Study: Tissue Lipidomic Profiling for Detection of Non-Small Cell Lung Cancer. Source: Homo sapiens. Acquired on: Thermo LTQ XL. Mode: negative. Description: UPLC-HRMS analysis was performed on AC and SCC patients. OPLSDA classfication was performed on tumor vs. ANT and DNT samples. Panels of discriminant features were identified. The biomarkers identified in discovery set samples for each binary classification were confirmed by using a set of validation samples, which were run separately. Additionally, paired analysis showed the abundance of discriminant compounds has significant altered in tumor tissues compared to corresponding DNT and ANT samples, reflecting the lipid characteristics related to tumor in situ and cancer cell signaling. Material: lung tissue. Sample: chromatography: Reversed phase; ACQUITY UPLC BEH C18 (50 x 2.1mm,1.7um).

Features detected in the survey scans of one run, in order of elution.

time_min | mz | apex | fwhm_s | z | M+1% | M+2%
11.87 | 158.0808 | 4.6e4 | 165 | - | - | -
11.87 | 183.0034 | 3.6e4 | 53 | - | - | -
11.87 | 215.1278 | 3.6e4 | 56 | - | - | -
11.87 | 144.9903 | 2.8e4 | 9 | - | - | -
11.89 | 136.9977 | 2.8e5 | 36 | - | - | -
11.89 | 195.0498 | 1.0e5 | 28 | - | - | -
11.89 | 134.0344 | 5.3e4 | 138 | - | - | -
11.89 | 109.0027 | 4.7e4 | 69 | - | - | -
11.89 | 122.0344 | 4.4e4 | 65 | - | - | -
11.89 | 175.0247 | 4.4e4 | 107 | - | - | -
11.89 | 100.9319 | 4.1e4 | 27 | - | - | -
11.89 | 311.2011 | 4.0e4 | 50 | - | - | -
11.89 | 120.0187 | 3.9e4 | 52 | - | - | -
11.89 | 127.9973 | 3.9e4 | 105 | - | - | -
11.89 | 707.5956 | 3.2e4 | 21 | - | - | -
11.89 | 116.9192 | 3.0e4 | 20 | - | - | -
11.89 | 737.5311 | 3.0e4 | 23 | - | - | -
11.89 | 195.0035 | 2.9e4 | 12 | - | - | -
11.89 | 878.5049 | 2.8e4 | 14 | - | - | -
11.91 | 248.9596 | 7.2e4 | 43 | - | - | -
11.91 | 716.5951 | 4.4e4 | 12 | 1 | 71 | -
11.91 | 325.2167 | 3.8e4 | 90 | - | - | -
11.91 | 714.5078 | 3.1e4 | 21 | - | - | -
11.91 | 159.9741 | 2.9e4 | 21 | - | - | -
11.91 | 124.0024 | 2.8e4 | 25 | - | - | -
11.93 | 165.0179 | 5.4e4 | 38 | - | - | -
11.93 | 743.6137 | 5.1e4 | 17 | - | - | -
11.93 | 177.8586 | 3.4e4 | 40 | - | - | -
11.93 | 763.4452 | 3.0e4 | 37 | - | - | -
11.93 | 108.0187 | 2.8e4 | 51 | - | - | -
11.95 | 726.6247 | 4.2e4 | 13 | - | - | -
11.95 | 115.0020 | 3.9e4 | 57 | - | - | -
11.95 | 174.8596 | 3.1e4 | 49 | - | - | -
11.97 | 136.8901 | 4.9e4 | 30 | - | - | -
11.97 | 178.8575 | 3.9e4 | 17 | - | - | -
11.99 | 159.0298 | 9.1e4 | 68 | - | - | -
11.99 | 107.0234 | 5.4e4 | 139 | - | - | -
11.99 | 187.0249 | 5.0e4 | 63 | - | - | -
11.99 | 144.0552 | 3.4e4 | 141 | - | - | -
11.99 | 179.0549 | 3.1e4 | 7 | - | - | -
11.99 | 122.0061 | 3.1e4 | 14 | - | - | -
11.99 | 156.0552 | 3.0e4 | 24 | - | - | -
12.01 | 702.5433 | 4.6e5 | 29 | 1 | 50 | -
12.01 | 203.0199 | 1.4e5 | 155 | - | - | -
12.01 | 173.1169 | 3.6e4 | 46 | - | - | -
12.01 | 791.5986 | 3.4e4 | 27 | - | - | -
12.01 | 295.2271 | 2.9e4 | 47 | - | - | -
12.03 | 285.2063 | 3.6e4 | 58 | - | - | -
12.03 | 143.0348 | 3.0e4 | 14 | - | - | -
12.05 | 1178.7770 | 1.9e5 | 30 | 1 | 72 | 31
12.05 | 121.0391 | 6.0e4 | 78 | - | - | -
12.05 | 212.8483 | 2.9e4 | 31 | - | - | -
12.07 | 376.0854 | 3.3e4 | 19 | - | - | -
12.09 | 761.5331 | 3.2e4 | 8 | - | - | -
12.11 | 139.0134 | 4.6e4 | 79 | - | - | -
12.11 | 222.8966 | 3.9e4 | 29 | - | - | -
12.11 | 209.0092 | 3.5e4 | 40 | - | - | -
12.13 | 225.0117 | 5.4e4 | 58 | - | - | -
12.15 | 870.6586 | 9.5e4 | 26 | 1 | 59 | -
12.15 | 144.0651 | 4.6e4 | 202 | - | - | -
12.15 | 862.6534 | 4.5e4 | 25 | - | - | -
12.15 | 101.0227 | 3.6e4 | 58 | - | - | -
12.15 | 150.0182 | 2.8e4 | 8 | - | - | -
12.16 | 1185.7334 | 8.3e4 | 28 | 1 | 69 | 34
12.16 | 872.6836 | 8.0e4 | 24 | - | - | -
12.16 | 789.9662 | 5.3e4 | 24 | 2 | 93 | -
12.16 | 131.0333 | 5.0e4 | 114 | - | - | -
12.16 | 255.2321 | 3.3e4 | 34 | - | - | -
12.16 | 162.0295 | 3.2e4 | 85 | - | - | -
12.20 | 127.9722 | 3.1e4 | 61 | - | - | -
12.20 | 864.6546 | 3.0e4 | 20 | - | - | -
12.22 | 238.8908 | 6.8e4 | 146 | - | - | -
12.24 | 796.5461 | 1.7e5 | 20 | 1 | 49 | 15
12.24 | 758.5671 | 1.5e5 | 23 | 1 | 48 | -
12.24 | 193.0857 | 3.6e4 | 91 | - | - | -
12.26 | 822.6005 | 9.9e4 | 28 | 1 | 57 | -
12.26 | 180.8582 | 5.1e4 | 15 | - | - | -
12.26 | 828.4843 | 4.6e4 | 26 | - | - | -
12.28 | 845.6450 | 4.9e4 | 17 | - | - | -
12.28 | 154.0131 | 3.7e4 | 169 | - | - | -
12.28 | 381.2791 | 3.6e4 | 64 | - | - | -
12.28 | 148.0501 | 3.0e4 | 52 | - | - | -
12.30 | 1152.7620 | 1.1e5 | 25 | 1 | 66 | 27
12.30 | 863.6565 | 4.0e4 | 18 | - | - | -
12.34 | 960.5291 | 3.8e4 | 18 | - | - | -
12.36 | 896.6727 | 1.0e5 | 15 | 1 | 62 | -
12.38 | 857.6064 | 1.0e5 | 32 | - | - | -
12.38 | 460.3293 | 3.3e4 | 58 | - | - | -
12.40 | 121.0027 | 3.9e5 | 5 | 1 | 8 | -
12.40 | 810.9514 | 4.7e4 | 18 | 2 | 74 | -
12.42 | 119.0235 | 8.3e4 | 119 | - | - | -
12.42 | 778.9642 | 4.9e4 | 31 | - | - | -
12.42 | 151.0385 | 3.5e4 | 40 | - | - | -
12.44 | 797.9647 | 5.5e4 | 21 | 2 | 124 | -
12.44 | 179.0700 | 3.6e4 | 27 | - | - | -
12.44 | 147.0185 | 3.5e4 | 93 | - | - | -
12.46 | 959.5233 | 6.9e4 | 25 | 2 | 104 | -
12.48 | 1183.2957 | 2.1e5 | 20 | 2 | 123 | -
12.48 | 840.6567 | 3.8e4 | 22 | - | - | -
12.50 | 163.0135 | 4.6e4 | 79 | - | - | -
12.52 | 704.5580 | 7.1e4 | 26 | 1 | 44 | -
12.52 | 113.0228 | 4.6e4 | 138 | - | - | -
12.52 | 800.5809 | 3.8e4 | 33 | - | - | -
12.54 | 909.6436 | 4.3e4 | 58 | 1 | 75 | -
12.56 | 136.9976 | 1.4e5 | 19 | - | - | -
12.56 | 857.7452 | 8.1e4 | 18 | - | - | -
12.56 | 857.5643 | 4.5e4 | 23 | - | - | -
12.58 | 210.8828 | 3.0e4 | 45 | - | - | -
12.60 | 150.9900 | 3.1e4 | 54 | - | - | -
12.62 | 797.6502 | 4.0e5 | 28 | 1 | 63 | -
12.62 | 926.6649 | 2.3e5 | 67 | - | - | -
12.62 | 132.0286 | 6.3e4 | 35 | - | - | -
12.62 | 973.6442 | 4.5e4 | 37 | - | - | -
12.62 | 987.6338 | 3.3e4 | 18 | - | - | -
12.62 | 650.4967 | 3.0e4 | 21 | - | - | -
12.64 | 214.4202 | 6.3e4 | 27 | - | - | -
12.64 | 908.6398 | 3.9e4 | 27 | - | - | -
12.64 | 155.0347 | 3.8e4 | 93 | - | - | -
12.64 | 230.0310 | 3.6e4 | 41 | - | - | -
12.64 | 901.7008 | 3.6e4 | 30 | - | - | -
12.64 | 214.6709 | 3.5e4 | 30 | - | - | -
12.66 | 857.5879 | 9.2e4 | 33 | - | - | -
12.66 | 880.6066 | 5.1e4 | 21 | - | - | -
12.66 | 226.0358 | 2.9e4 | 13 | - | - | -
12.68 | 178.9764 | 2.8e5 | 284 | - | - | -
12.68 | 159.0014 | 3.6e4 | 75 | - | - | -
12.70 | 1016.7240 | 3.3e5 | 25 | 1 | 66 | -
12.70 | 907.6356 | 5.6e4 | 13 | - | - | -
12.70 | 157.0496 | 4.2e4 | 186 | - | - | -
12.70 | 882.6214 | 3.3e4 | 29 | - | - | -
12.70 | 170.0094 | 3.2e4 | 47 | - | - | -
12.70 | 913.5821 | 3.2e4 | 9 | - | - | -
12.72 | 731.5767 | 3.1e5 | 25 | - | - | -
12.72 | 207.9749 | 3.6e4 | 36 | - | - | -
12.72 | 215.1276 | 3.6e4 | 13 | - | - | -
12.74 | 239.0587 | 2.2e5 | 25 | - | - | -
12.74 | 1173.2890 | 1.7e5 | 23 | 1 | 108 | -
12.74 | 835.6245 | 1.1e5 | 23 | 1 | 33 | -
12.74 | 848.6480 | 8.5e4 | 33 | 1 | 59 | -
12.74 | 224.0266 | 5.0e4 | 16 | - | - | -
12.74 | 225.0240 | 4.8e4 | 16 | - | - | -
12.74 | 185.0806 | 4.8e4 | 86 | - | - | -
12.74 | 241.0556 | 3.4e4 | 15 | - | - | -
12.74 | 118.0394 | 3.2e4 | 12 | - | - | -
12.75 | 313.0778 | 1.1e5 | 26 | - | - | -
12.75 | 792.5900 | 5.0e4 | 16 | 1 | 74 | -
12.75 | 256.9543 | 4.6e4 | 86 | - | - | -
12.75 | 169.0502 | 4.2e4 | 92 | - | - | -
12.75 | 145.0140 | 3.2e4 | 70 | - | - | -
12.75 | 159.1011 | 2.9e4 | 31 | - | - | -
12.77 | 628.5430 | 2.1e5 | 38 | 1 | 56 | 36
12.77 | 1175.2884 | 1.9e5 | 25 | 1 | 69 | 44
12.77 | 201.1120 | 3.9e4 | 182 | - | - | -
12.77 | 297.0462 | 3.8e4 | 25 | - | - | -
12.77 | 677.5843 | 3.7e4 | 17 | - | - | -
12.77 | 987.6325 | 3.4e4 | 35 | - | - | -
12.77 | 762.5300 | 3.4e4 | 16 | - | - | -
12.77 | 641.5808 | 3.0e4 | 19 | - | - | -
12.77 | 139.0023 | 2.8e4 | 48 | - | - | -
12.79 | 173.1169 | 3.7e4 | 33 | - | - | -
12.79 | 127.0384 | 3.6e4 | 27 | - | - | -
12.79 | 166.0140 | 3.4e4 | 53 | - | - | -
12.81 | 117.0176 | 4.7e4 | 113 | - | - | -
12.81 | 240.0580 | 4.6e4 | 24 | - | - | -
12.85 | 861.6409 | 1.4e5 | 47 | - | - | -
12.85 | 592.5656 | 3.8e4 | 23 | - | - | -
12.85 | 831.7412 | 3.4e4 | 10 | - | - | -
12.85 | 127.0020 | 3.4e4 | 41 | - | - | -
12.85 | 325.2165 | 3.3e4 | 17 | - | - | -
12.87 | 116.0238 | 1.1e5 | 194 | - | - | -
12.87 | 146.0344 | 6.7e4 | 129 | - | - | -
12.87 | 180.9720 | 6.2e4 | 44 | - | - | -
12.87 | 858.7637 | 3.7e4 | 9 | - | - | -
12.89 | 146.0443 | 5.3e4 | 62 | - | - | -
12.89 | 694.6160 | 3.8e4 | 10 | - | - | -
12.89 | 732.6115 | 3.7e4 | 15 | - | - | -
12.89 | 215.9927 | 3.1e4 | 15 | - | - | -
12.92 | 142.0395 | 4.4e4 | 45 | - | - | -
12.92 | 133.0392 | 4.0e4 | 176 | - | - | -
12.92 | 788.6203 | 3.8e4 | 37 | - | - | -
12.94 | 684.5785 | 7.2e4 | 31 | - | - | -
12.94 | 900.6495 | 6.3e4 | 59 | - | - | -
12.94 | 125.0228 | 4.3e4 | 69 | - | - | -
12.94 | 1170.2883 | 3.5e4 | 20 | - | - | -
12.94 | 667.0611 | 3.0e4 | 22 | - | - | -
12.94 | 735.6321 | 2.9e4 | 13 | - | - | -
12.96 | 145.9981 | 5.7e5 | 29 | - | - | -
12.96 | 644.5963 | 2.0e5 | 39 | 1 | 54 | 22
12.96 | 186.0295 | 3.6e4 | 24 | - | - | -
12.96 | 163.0215 | 3.5e4 | 19 | - | - | -
12.96 | 113.0591 | 3.1e4 | 29 | - | - | -
13.00 | 729.6116 | 1.3e5 | 28 | 1 | 56 | 15
13.00 | 197.0091 | 3.0e4 | 73 | - | - | -
13.02 | 787.6187 | 5.0e4 | 33 | - | - | -
13.02 | 140.0238 | 3.7e4 | 81 | - | - | -
13.02 | 117.0540 | 2.9e4 | 23 | - | - | -
13.04 | 177.0179 | 3.5e4 | 27 | - | - | -
13.07 | 135.0297 | 1.8e5 | 96 | - | - | -
13.11 | 734.6287 | 5.1e4 | 17 | - | - | -
13.11 | 703.5986 | 4.7e4 | 18 | - | - | -
